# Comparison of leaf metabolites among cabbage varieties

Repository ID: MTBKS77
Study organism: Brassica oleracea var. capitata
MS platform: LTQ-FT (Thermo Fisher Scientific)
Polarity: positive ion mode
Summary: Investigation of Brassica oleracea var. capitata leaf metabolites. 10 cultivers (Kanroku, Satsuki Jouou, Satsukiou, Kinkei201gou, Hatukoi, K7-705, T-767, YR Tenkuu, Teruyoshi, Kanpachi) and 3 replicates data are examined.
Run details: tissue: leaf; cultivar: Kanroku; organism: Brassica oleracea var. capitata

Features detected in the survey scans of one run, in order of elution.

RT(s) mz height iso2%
3285 726.344 1.8e4 -
3286 584.473 1.1e4 -
3286 999.290 9.8e3 -
3286 925.272 9.8e3 -
3286 844.670 9.7e3 -
3286 777.233 9.3e3 -
3286 844.642 6.7e3 -
3288 235.165 2.8e4 -
3288 1126.619 8.2e3 -
3288 772.595 7.9e3 -
3288 307.992 7.7e3 -
3290 709.481 9.6e3 -
3290 731.462 9.0e3 -
3290 1114.727 8.7e3 -
3291 842.672 4.4e4 14
3291 866.670 1.3e4 -
3293 630.191 9.3e3 -
3293 1085.696 7.2e3 -
3293 452.394 6.9e3 -
3295 540.447 1.3e4 -
3295 1121.728 6.9e3 -
3297 934.648 3.3e4 -
3297 864.654 1.1e4 -
3297 852.250 1.1e4 -
3297 494.121 6.4e3 -
3298 844.688 5.0e4 -
3298 939.602 1.2e4 -
3303 469.354 3.6e4 -
3303 378.018 2.4e4 -
3303 470.357 2.1e4 -
3305 1362.268 5.2e4 -
3305 819.417 3.3e4 -
3305 552.355 3.1e4 -
3305 539.620 2.5e4 -
3305 556.608 2.2e4 -
3305 359.753 2.0e4 -
3305 1124.602 2.0e4 -
3305 215.849 1.6e4 -
3307 570.325 2.5e4 -
3307 579.271 1.7e4 -
